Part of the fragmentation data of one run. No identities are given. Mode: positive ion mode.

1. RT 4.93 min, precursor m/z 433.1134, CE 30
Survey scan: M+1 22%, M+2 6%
287.0551,100

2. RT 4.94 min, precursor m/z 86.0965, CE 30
69.0701,8 86.0965,100

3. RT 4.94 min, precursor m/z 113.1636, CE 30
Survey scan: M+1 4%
66.1156,1 69.1374,24 113.1636,100

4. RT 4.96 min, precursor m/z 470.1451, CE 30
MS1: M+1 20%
130.0652,100

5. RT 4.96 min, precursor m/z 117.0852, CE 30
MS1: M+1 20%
75.0634,1 89.0901,9 107.1007,1 117.0851,100

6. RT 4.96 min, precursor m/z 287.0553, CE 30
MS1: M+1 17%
124.0393,1 125.0428,1 153.0182,1 287.0551,100

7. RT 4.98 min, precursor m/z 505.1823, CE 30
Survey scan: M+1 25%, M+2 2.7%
130.0653,100 307.2640,2

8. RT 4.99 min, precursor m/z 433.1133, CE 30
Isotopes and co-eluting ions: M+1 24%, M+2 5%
287.0551,100

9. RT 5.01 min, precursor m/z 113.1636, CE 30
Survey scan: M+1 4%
66.1156,1 69.1375,25 113.1636,100

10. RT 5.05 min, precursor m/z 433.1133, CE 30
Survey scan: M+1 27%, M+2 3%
287.0551,100

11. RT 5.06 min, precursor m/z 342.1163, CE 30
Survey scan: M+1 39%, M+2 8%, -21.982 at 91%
180.0632,100 342.1162,26

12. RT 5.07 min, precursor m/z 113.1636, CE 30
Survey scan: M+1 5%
70.0653,100 79.8829,60 95.9555,65

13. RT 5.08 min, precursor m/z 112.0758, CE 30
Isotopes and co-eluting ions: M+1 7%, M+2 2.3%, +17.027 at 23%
70.0653,100

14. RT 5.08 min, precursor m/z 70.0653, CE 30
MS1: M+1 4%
68.0496,2 70.0653,100

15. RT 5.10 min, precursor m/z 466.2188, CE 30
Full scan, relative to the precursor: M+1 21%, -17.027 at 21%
112.0757,3 130.0652,100 158.0813,17

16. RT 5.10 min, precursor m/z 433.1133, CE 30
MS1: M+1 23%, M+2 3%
287.0550,100

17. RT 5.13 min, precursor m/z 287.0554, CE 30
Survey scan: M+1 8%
286.9798,1 287.0552,100 287.1141,1 287.1284,1

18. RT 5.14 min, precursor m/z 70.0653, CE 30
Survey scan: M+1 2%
68.0496,2 70.0653,100

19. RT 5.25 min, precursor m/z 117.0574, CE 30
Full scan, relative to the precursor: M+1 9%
66.0467,2 89.0387,1 90.0465,7 117.0575,100

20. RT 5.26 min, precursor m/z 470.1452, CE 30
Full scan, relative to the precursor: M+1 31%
130.0653,100

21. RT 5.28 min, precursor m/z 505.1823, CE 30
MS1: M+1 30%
130.0653,100

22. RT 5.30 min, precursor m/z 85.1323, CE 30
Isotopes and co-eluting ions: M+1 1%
57.0338,100 67.9736,94 67.9774,55

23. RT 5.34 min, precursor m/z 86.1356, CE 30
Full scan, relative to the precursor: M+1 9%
67.1129,8 67.1189,47 69.1268,15 69.1330,100 86.1355,46

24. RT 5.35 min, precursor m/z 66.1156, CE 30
62.0874,2 66.1156,100

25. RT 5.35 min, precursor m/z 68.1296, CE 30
66.1155,100 68.1297,4

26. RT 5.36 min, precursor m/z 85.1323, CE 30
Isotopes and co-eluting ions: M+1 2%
66.1156,51 68.1296,100 85.1323,47

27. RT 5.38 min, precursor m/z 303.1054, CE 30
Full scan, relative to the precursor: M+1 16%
303.1052,100 303.1876,1

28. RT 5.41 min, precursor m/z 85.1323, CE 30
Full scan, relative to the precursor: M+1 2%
66.1156,51 68.1296,100 85.1323,44

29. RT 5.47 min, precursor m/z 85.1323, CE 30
57.0338,100 68.0497,45

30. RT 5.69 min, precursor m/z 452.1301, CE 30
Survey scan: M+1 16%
112.0506,100 290.0868,5 452.1362,4

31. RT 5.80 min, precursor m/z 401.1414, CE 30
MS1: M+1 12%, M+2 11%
59.0607,100

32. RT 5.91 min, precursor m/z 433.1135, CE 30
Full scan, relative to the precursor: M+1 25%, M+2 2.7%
287.0552,100

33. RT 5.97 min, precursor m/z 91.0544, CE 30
65.0388,15 91.0544,100

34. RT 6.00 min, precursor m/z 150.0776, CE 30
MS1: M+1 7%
150.0489,1 150.0776,100 150.0995,1 150.1062,1

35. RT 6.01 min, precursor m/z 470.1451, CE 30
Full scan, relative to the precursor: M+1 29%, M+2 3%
130.0653,100

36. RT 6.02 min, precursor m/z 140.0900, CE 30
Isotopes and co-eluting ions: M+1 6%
97.0841,7 113.0790,2 140.0899,100

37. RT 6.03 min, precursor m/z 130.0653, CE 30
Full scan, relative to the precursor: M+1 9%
103.0543,3 130.0653,100

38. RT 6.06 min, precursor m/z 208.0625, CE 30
91.0543,7 92.0577,10 119.0493,14 120.0527,36 131.0688,12
147.0442,11 148.0476,46 158.0433,5 175.0397,16 176.0426,100

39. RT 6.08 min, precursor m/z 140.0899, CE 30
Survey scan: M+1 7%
97.0841,7 113.0789,2 140.0899,100

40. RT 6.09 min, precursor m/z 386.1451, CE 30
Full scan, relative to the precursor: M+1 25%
137.0596,100 138.0632,49 167.0819,40 169.7880,49

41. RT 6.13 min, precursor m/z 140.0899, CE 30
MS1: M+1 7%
97.0841,7 113.0786,2 140.0899,100

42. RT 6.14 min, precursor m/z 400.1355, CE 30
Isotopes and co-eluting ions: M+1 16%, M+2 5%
60.0559,100 136.0621,3 215.0580,3

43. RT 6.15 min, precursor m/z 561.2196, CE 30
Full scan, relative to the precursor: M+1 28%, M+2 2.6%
60.0559,100

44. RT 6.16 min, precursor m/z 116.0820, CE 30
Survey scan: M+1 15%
60.0559,8 70.0653,9 72.0557,7 98.0715,100 116.0820,98

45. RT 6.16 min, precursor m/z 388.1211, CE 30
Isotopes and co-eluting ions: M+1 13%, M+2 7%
60.0559,100

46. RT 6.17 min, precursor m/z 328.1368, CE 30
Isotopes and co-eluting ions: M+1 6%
60.0559,100

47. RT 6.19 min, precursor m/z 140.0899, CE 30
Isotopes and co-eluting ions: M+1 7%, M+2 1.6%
97.0840,6 113.0788,2 140.0899,100

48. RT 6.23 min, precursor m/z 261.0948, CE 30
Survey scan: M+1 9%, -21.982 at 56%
261.0947,100

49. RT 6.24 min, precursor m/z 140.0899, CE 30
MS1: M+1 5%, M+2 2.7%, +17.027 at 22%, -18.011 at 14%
85.9725,1 97.0841,7 113.0789,1 140.0899,100

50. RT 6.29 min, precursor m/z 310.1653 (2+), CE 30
59.0732,4 114.5655,5 126.0677,3 144.1020,3 207.0662,3
251.0916,100 252.0951,8 280.1220,3 310.1651,70 332.1263,14

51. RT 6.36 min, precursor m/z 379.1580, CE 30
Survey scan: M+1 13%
217.1048,5 379.1576,100

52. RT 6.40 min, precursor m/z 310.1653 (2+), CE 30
58.0655,5 59.0733,12 92.5522,5 114.5653,12 126.0677,12
144.1021,7 251.0916,100 252.0952,8 310.1651,85 332.1257,39

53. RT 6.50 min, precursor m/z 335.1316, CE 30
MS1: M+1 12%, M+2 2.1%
173.0786,3 335.1313,100

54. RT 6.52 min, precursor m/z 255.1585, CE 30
168.1209,3 195.1133,19 195.1327,11 196.1164,100 238.1378,7

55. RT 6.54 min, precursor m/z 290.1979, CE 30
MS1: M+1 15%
145.0523,6 160.0758,100 290.1980,5

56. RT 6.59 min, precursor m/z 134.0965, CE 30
132.0810,1 134.0965,100

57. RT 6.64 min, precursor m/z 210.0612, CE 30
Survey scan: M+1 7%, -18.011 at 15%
88.0760,94 95.0490,31 123.0112,100 141.0004,74 174.0403,27

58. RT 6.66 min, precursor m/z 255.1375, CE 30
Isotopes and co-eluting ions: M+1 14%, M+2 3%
210.0796,100

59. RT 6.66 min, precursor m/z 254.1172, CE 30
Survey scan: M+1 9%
210.0797,100 254.1168,7

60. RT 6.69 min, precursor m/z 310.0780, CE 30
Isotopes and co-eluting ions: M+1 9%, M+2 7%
69.0336,4 132.0479,100 310.0780,39

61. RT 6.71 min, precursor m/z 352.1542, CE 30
125.0715,3 143.0817,37 148.0619,3 213.1771,4 220.1195,100

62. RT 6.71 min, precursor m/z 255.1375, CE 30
112.0759,3 140.0709,3 210.0797,100 255.1406,2

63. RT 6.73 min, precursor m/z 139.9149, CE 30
125.6791,100

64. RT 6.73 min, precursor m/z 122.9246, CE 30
85.9442,100 107.7134,99

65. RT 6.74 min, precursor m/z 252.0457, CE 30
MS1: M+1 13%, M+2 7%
62.0766,52 88.0462,65 96.0810,70 138.1281,100

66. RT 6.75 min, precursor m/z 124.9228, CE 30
81.0448,100 84.0445,5

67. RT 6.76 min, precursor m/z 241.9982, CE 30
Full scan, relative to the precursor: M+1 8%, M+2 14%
241.9981,100

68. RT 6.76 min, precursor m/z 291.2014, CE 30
122.9246,100 131.1292,8 132.1336,4 160.0757,2 161.0793,3
206.8862,9 291.2011,2

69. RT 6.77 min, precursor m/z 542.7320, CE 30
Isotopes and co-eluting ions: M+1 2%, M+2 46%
122.9246,100 206.8862,71 290.8475,27

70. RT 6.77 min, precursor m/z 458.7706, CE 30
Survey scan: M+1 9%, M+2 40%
122.9246,100 206.8862,62 214.0349,3 290.8475,7

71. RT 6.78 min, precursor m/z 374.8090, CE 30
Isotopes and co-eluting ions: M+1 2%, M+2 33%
122.9247,100 206.8863,39

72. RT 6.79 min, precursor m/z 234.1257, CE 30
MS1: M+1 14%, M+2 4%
60.9188,26 170.0999,34 224.0070,25 234.1255,100

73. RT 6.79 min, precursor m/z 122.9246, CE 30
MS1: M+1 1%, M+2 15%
77.9742,85 121.3939,100

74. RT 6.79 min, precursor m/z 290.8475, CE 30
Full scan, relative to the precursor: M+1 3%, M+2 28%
122.9246,100 206.8862,9

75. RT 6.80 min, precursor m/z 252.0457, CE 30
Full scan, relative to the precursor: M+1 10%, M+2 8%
56.3469,9 70.3804,10 93.5229,10 97.3183,10 148.6326,9
212.7820,100 242.2815,9

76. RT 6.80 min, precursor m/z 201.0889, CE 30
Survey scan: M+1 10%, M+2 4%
62.1341,100 69.6546,82 89.3506,89 92.5341,99 92.6338,82
160.6152,90 169.2906,91

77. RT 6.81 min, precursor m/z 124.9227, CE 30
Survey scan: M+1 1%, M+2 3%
51.9653,100 54.4064,71 55.2753,95 92.0840,77

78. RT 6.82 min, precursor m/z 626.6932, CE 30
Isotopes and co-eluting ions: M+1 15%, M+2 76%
122.9247,100 206.8862,93 290.8477,65

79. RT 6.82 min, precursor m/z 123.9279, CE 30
53.5600,97 55.0298,85 69.5674,100 101.4155,97

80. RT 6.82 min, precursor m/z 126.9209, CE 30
66.3997,82 68.4926,82 73.7159,100 82.1664,87 104.1196,95

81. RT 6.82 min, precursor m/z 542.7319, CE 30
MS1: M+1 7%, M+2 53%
122.9246,100 206.8861,66 290.8475,22

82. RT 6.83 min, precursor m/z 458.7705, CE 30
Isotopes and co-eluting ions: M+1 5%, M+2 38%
122.9246,100 206.8861,54 290.8473,6

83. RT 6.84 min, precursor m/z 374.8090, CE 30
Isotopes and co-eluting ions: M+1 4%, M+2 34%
122.9247,100 206.8862,40

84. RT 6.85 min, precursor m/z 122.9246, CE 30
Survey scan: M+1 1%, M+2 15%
60.5539,100 70.2438,93

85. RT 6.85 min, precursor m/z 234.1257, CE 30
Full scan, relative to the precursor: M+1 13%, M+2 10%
76.0315,20 76.9425,20 170.0992,32 234.1258,100

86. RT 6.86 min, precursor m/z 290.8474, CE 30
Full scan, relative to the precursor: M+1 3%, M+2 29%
122.9246,100 206.8861,8

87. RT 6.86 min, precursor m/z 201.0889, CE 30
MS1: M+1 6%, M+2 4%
53.5265,100 101.6687,100 104.0133,89 187.1783,97 198.9964,95

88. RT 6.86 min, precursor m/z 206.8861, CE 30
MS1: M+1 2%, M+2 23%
122.9246,100

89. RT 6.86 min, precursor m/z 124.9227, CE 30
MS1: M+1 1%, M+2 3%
54.1044,92 75.0274,99 80.7617,100

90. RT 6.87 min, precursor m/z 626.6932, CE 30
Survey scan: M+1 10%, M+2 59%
122.9246,87 206.8860,100 290.8473,76 374.8095,3

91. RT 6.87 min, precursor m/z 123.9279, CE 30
57.3084,98 80.8043,100 115.9291,99

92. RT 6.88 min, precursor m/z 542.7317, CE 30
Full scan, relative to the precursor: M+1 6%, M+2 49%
122.9246,100 206.8860,86 290.8474,38

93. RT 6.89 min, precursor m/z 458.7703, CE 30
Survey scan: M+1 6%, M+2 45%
122.9246,100 206.8861,57 290.8475,6

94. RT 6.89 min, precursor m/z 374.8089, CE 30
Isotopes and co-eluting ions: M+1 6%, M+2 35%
122.9246,100 206.8860,39

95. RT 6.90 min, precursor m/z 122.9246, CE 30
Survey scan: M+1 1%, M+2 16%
55.5143,88 55.7341,98 64.4036,93 97.3559,100

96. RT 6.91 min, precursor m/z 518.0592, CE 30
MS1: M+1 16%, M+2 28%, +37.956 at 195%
242.0618,6 276.0493,20 438.1019,100

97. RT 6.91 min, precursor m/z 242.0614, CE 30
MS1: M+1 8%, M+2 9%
175.8941,19 211.7780,18 215.0437,38 215.0701,87 242.0608,100

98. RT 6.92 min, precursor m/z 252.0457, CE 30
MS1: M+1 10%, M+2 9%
106.0469,56 107.9477,54 200.1676,60 220.2154,100

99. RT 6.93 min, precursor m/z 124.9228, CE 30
67.0316,100

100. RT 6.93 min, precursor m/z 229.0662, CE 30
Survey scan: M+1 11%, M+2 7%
50.1556,4 50.4625,4 79.9457,4 104.7428,4 112.0219,5
220.3800,4 220.4007,4 229.0661,100

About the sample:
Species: Arabidopsis thaliana
Acquired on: Thermo Q Exactive HF hybrid Orbitrap
Material: plant tissue
Method: HILIC amide, positive mode
Project: Arabidopsis Nit1 knockout metabolomics
